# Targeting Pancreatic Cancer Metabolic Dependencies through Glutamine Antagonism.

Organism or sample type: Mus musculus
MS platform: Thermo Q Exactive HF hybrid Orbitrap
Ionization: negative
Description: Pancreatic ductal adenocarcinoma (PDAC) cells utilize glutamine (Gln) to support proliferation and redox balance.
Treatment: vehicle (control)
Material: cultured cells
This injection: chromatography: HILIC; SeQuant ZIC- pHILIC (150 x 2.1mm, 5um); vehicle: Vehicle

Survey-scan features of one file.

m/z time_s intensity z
113.023 8 1.9e5 -
112.039 8 1.7e5 -
267.232 8 1.7e5 1
100.984 8 1.7e5 -
86.024 8 1.6e5 -
156.040 8 1.6e5 -
96.008 8 1.6e5 -
121.907 8 1.5e5 -
97.028 8 1.5e5 -
110.035 8 1.4e5 -
83.013 8 1.4e5 -
327.232 8 1.4e5 -
102.018 8 1.3e5 -
110.023 8 1.3e5 -
307.263 8 1.3e5 -
121.952 8 1.3e5 -
120.995 8 1.2e5 -
108.044 8 1.1e5 -
153.066 8 1.1e5 -
330.998 8 1.1e5 -
151.039 8 1.0e5 -
146.024 8 1.0e5 -
142.049 8 9.6e4 -
125.899 8 9.6e4 -
134.865 8 9.5e4 -
100.039 8 9.5e4 -
329.248 8 9.0e4 -
78.046 8 8.8e4 -
114.019 8 8.6e4 -
295.263 8 8.5e4 -
125.023 8 8.4e4 -
78.023 8 8.3e4 -
137.024 8 8.2e4 -
78.045 8 8.2e4 -
139.050 8 8.2e4 -
140.070 8 8.2e4 -
78.024 8 8.1e4 -
158.125 8 8.0e4 -
99.044 8 7.9e4 -
150.055 8 7.9e4 -
136.039 8 7.9e4 -
295.227 8 7.8e4 -
331.263 8 7.7e4 -
225.185 8 7.6e4 -
193.071 8 7.4e4 -
185.153 8 7.2e4 -
271.227 8 7.1e4 -
121.004 8 6.9e4 -
153.029 8 6.9e4 -
155.046 8 6.9e4 -
256.085 8 6.9e4 -
159.101 8 6.5e4 -
78.057 8 6.3e4 -
121.953 8 6.3e4 -
151.051 8 6.3e4 -
80.011 8 6.0e4 -
127.039 8 6.0e4 -
199.133 8 6.0e4 -
141.066 8 5.9e4 -
152.071 8 5.7e4 -
121.052 8 5.7e4 -
119.024 8 5.5e4 -
141.091 8 5.4e4 -
121.909 8 5.4e4 -
155.081 8 5.4e4 -
123.055 8 5.4e4 -
299.258 8 5.3e4 -
164.034 8 5.2e4 -
241.180 8 5.1e4 -
140.034 8 5.1e4 -
78.034 8 5.1e4 -
153.055 8 4.9e4 -
152.070 8 4.9e4 -
126.055 8 4.8e4 -
173.117 8 4.8e4 -
154.050 8 4.8e4 -
173.081 8 4.7e4 -
78.046 8 4.7e4 -
101.005 8 4.6e4 -
144.045 8 4.6e4 -
197.118 8 4.6e4 -
78.042 8 4.5e4 -
180.988 8 4.4e4 -
141.054 8 4.3e4 -
182.045 8 4.2e4 -
187.096 8 4.2e4 -
239.201 8 4.1e4 -
78.035 8 4.1e4 -
169.061 8 4.0e4 -
242.175 8 4.0e4 -
165.066 8 3.9e4 -
123.018 8 3.9e4 -
155.107 8 3.6e4 -
105.018 8 3.5e4 -
168.102 8 3.5e4 -
161.034 8 3.5e4 -
169.123 8 3.5e4 -
101.041 8 3.5e4 -
138.055 8 3.5e4 -
184.061 8 3.4e4 -
172.142 8 3.4e4 -
121.948 8 3.3e4 -
78.058 8 3.3e4 -
152.045 8 3.2e4 -
167.071 8 3.2e4 -
171.076 8 3.1e4 -
168.065 8 2.9e4 -
143.075 8 2.7e4 -
83.994 8 2.7e4 -
78.052 8 2.6e4 -
228.931 9 1.8e5 -
127.014 9 1.6e5 -
121.933 9 1.4e5 -
121.911 9 1.4e5 -
91.005 9 1.4e5 -
126.030 9 1.4e5 -
121.955 9 1.3e5 -
136.040 9 1.2e5 -
95.979 9 1.2e5 -
113.035 9 1.2e5 -
78.038 9 1.1e5 -
78.049 9 9.7e4 -
137.034 9 9.5e4 -
99.007 9 9.0e4 -
116.899 9 9.0e4 -
110.035 9 8.4e4 -
213.185 9 8.1e4 -
146.023 9 7.9e4 -
78.026 9 7.5e4 -
223.027 9 7.4e4 -
137.104 9 7.3e4 -
96.976 9 7.2e4 -
121.935 9 7.2e4 -
78.026 9 7.2e4 -
122.966 9 6.0e4 -
122.032 9 5.7e4 -
205.159 9 5.6e4 -
164.071 9 5.5e4 -
140.035 9 5.5e4 -
162.018 9 5.2e4 -
151.050 9 5.1e4 -
144.044 9 5.0e4 -
163.060 9 4.9e4 -
277.144 9 4.9e4 -
170.081 9 4.8e4 -
154.946 9 4.7e4 -
152.034 9 4.6e4 -
487.726 9 4.5e4 -
142.050 9 4.5e4 -
138.018 9 4.4e4 -
78.014 9 4.3e4 -
110.071 9 4.3e4 -
183.102 9 4.3e4 -
147.019 9 4.2e4 -
123.007 9 4.1e4 -
78.039 9 4.1e4 -
121.957 9 4.1e4 -
209.117 9 4.1e4 -
121.978 9 4.0e4 -
109.028 9 4.0e4 -
272.018 9 3.8e4 -
132.867 9 3.8e4 -
121.943 9 3.8e4 -
311.295 9 3.7e4 -
155.070 9 3.6e4 -
144.110 9 3.6e4 -
337.310 9 3.5e4 -
78.060 9 3.4e4 -
121.913 9 3.4e4 -
312.010 9 3.4e4 -
249.149 9 3.3e4 -
121.940 9 3.2e4 -
293.175 9 3.1e4 -
329.191 9 3.0e4 -
156.065 9 3.0e4 -
181.086 9 3.0e4 -
139.039 9 3.0e4 -
78.054 9 3.0e4 -
78.048 9 2.7e4 -
208.097 9 2.7e4 -
239.059 10 1.0e5 -
121.932 10 9.2e4 -
255.161 10 9.1e4 -
235.169 10 8.7e4 -
157.158 10 6.8e4 -
105.934 10 6.8e4 -
78.026 10 6.2e4 -
78.049 10 5.1e4 -
185.154 10 4.3e4 -
212.834 10 3.4e4 -
214.832 10 3.2e4 -
140.071 10 3.2e4 -
143.138 10 3.1e4 -
297.046 10 2.9e4 -
93.016 12 5.5e4 -
220.146 12 4.2e4 -
93.018 14 1.3e5 -
111.008 14 2.8e4 -
78.048 16 3.4e4 -
163.111 17 2.7e4 -
121.039 18 4.5e4 -
161.045 18 3.6e4 -
124.050 18 3.3e4 -
162.960 18 3.0e4 -
82.029 20 7.0e4 -
168.049 20 5.5e4 -
136.050 22 7.1e4 -
134.035 22 4.0e4 -
106.021 24 7.4e4 -
122.035 24 6.2e4 -
166.093 24 6.0e4 -
68.013 24 2.7e4 -
106.060 28 9.3e4 -
150.067 28 5.7e4 -
125.899 28 5.6e4 -
177.078 29 3.0e4 -
144.056 29 2.9e4 -
121.912 29 2.7e4 -
157.051 30 1.7e5 -
118.040 30 1.7e5 -
105.045 30 1.6e5 -
130.040 30 1.5e5 -
148.051 30 1.3e5 -
150.066 30 8.9e4 -
159.067 30 8.6e4 -
175.061 30 7.1e4 -
134.035 30 6.3e4 -
90.009 30 5.3e4 -
147.067 30 5.2e4 -
189.077 30 4.8e4 -
162.066 30 4.8e4 -
177.077 30 4.4e4 -
187.061 30 3.8e4 -
225.088 30 3.5e4 -
172.062 30 3.2e4 -
146.072 30 3.2e4 -
107.024 30 2.9e4 -
163.062 32 1.8e5 -
123.055 32 7.2e4 -
124.050 32 5.3e4 -
198.078 32 4.4e4 -
107.055 32 4.1e4 -
144.055 32 3.8e4 -
185.082 32 3.3e4 -
106.060 33 1.1e5 -
190.073 33 4.7e4 -
169.097 34 1.3e5 -
78.048 34 3.3e4 -
154.946 36 7.8e4 -
196.866 36 4.5e4 -
121.932 36 3.5e4 -
121.028 37 5.6e4 -
68.013 37 2.6e4 -
159.066 38 5.7e4 -
162.067 38 3.2e4 -
121.954 38 2.8e4 -
125.899 40 5.8e4 -
171.138 40 2.9e4 -
128.036 41 3.4e4 -
139.006 42 9.3e4 -
179.056 44 3.9e4 -
89.042 45 3.2e4 -
125.899 48 4.7e4 -
168.049 50 8.6e4 -
121.028 52 4.1e4 -
121.956 52 3.6e4 -
78.027 52 2.8e4 -
149.046 53 6.2e4 -
122.035 54 6.7e4 -
121.933 54 4.2e4 -
108.019 54 3.1e4 -
162.066 54 3.1e4 -
111.055 54 2.7e4 -
171.067 56 1.4e5 -
106.060 56 1.0e5 -
107.055 56 4.0e4 -
147.066 57 5.8e4 -
107.016 57 3.8e4 -
112.051 57 3.1e4 -
173.082 57 3.0e4 -
91.006 57 3.0e4 -
78.049 57 3.0e4 -
121.911 57 2.9e4 -
138.066 58 3.1e4 -
106.021 60 8.8e4 -
166.016 60 6.8e4 -
127.983 60 4.2e4 -
82.029 60 4.1e4 -
107.056 60 3.8e4 -
121.028 62 3.9e4 -
139.006 63 9.6e4 -
111.019 63 4.0e4 -
121.956 63 3.1e4 -
166.014 65 7.7e4 -
202.072 65 3.2e4 -
185.082 65 3.0e4 -
118.040 66 1.5e5 -
186.078 66 9.6e4 -
107.015 66 4.6e4 -
213.089 66 4.5e4 -
172.062 66 3.7e4 -
144.055 66 3.6e4 -
121.914 66 3.3e4 -
143.107 66 2.8e4 -
216.088 66 2.7e4 -
136.051 67 1.3e5 -
177.078 67 4.1e4 -
162.067 67 3.8e4 -
190.073 67 3.8e4 -
121.040 67 3.2e4 -
121.935 67 2.9e4 -
78.051 67 2.8e4 -
139.006 69 8.4e4 -
166.092 70 7.7e4 -
128.035 70 5.3e4 -
166.016 73 7.0e4 -
127.983 73 5.3e4 -
106.021 74 7.8e4 -
157.051 74 6.8e4 -
121.932 74 3.2e4 -
121.910 74 2.7e4 -
78.048 74 2.7e4 -
82.029 75 6.3e4 -
130.040 77 1.9e5 -
136.050 77 1.8e5 -
105.045 77 1.8e5 -
110.035 77 1.6e5 -
157.051 77 1.6e5 -
81.045 77 1.4e5 -
122.035 77 1.3e5 -
159.067 77 1.1e5 -
90.009 77 1.1e5 -
134.035 77 8.8e4 -
95.024 77 7.9e4 -
108.019 77 6.9e4 -
147.067 77 6.9e4 -
96.055 77 6.6e4 -
149.046 77 6.4e4 -
68.013 77 5.4e4 -
173.082 77 4.5e4 -
172.062 77 4.1e4 -
144.056 77 3.3e4 -
116.024 77 3.1e4 -
162.078 77 3.0e4 -
161.082 77 2.8e4 -
160.050 77 2.7e4 -
93.008 77 2.6e4 -
154.946 82 6.3e4 -
166.092 86 7.8e4 -
106.060 86 7.4e4 -
128.035 86 5.0e4 -
94.996 86 4.0e4 -
187.062 91 2.9e4 -
121.028 92 3.0e4 -
125.899 93 7.0e4 -
131.035 97 1.4e5 -
121.932 97 2.6e4 -
149.046 99 3.0e4 -
107.015 100 3.1e4 -
166.015 101 8.3e4 -
127.983 101 6.2e4 -
94.963 101 4.2e4 -
355.097 101 4.1e4 -
121.937 101 3.0e4 -
167.057 103 1.2e5 -
121.956 103 2.8e4 -
121.935 105 2.6e4 -
94.997 107 3.8e4 -
166.093 108 8.2e4 -
172.062 108 2.6e4 -
170.020 110 1.4e5 -
107.933 110 1.4e5 -
154.946 110 8.6e4 -
215.837 110 5.0e4 -
205.832 110 4.7e4 -
121.028 110 3.3e4 -
168.049 111 1.1e5 -
121.912 111 2.8e4 -
339.097 111 2.8e4 -
106.060 112 7.1e4 -
136.051 112 3.5e4 -
121.933 112 3.2e4 -
106.021 113 6.5e4 -
159.067 113 4.1e4 -
91.037 113 3.3e4 -
166.015 115 7.3e4 -
91.005 115 4.0e4 -
94.963 115 3.9e4 -
129.012 116 4.0e4 -
171.067 119 8.7e4 -
128.035 119 5.6e4 -
93.018 120 3.1e4 -
206.046 121 1.3e5 -
194.868 121 1.0e5 -
166.015 121 8.7e4 -
196.866 121 8.4e4 -
377.141 121 4.7e4 -
329.287 121 4.4e4 -
94.963 121 4.2e4 -
203.834 121 4.1e4 -
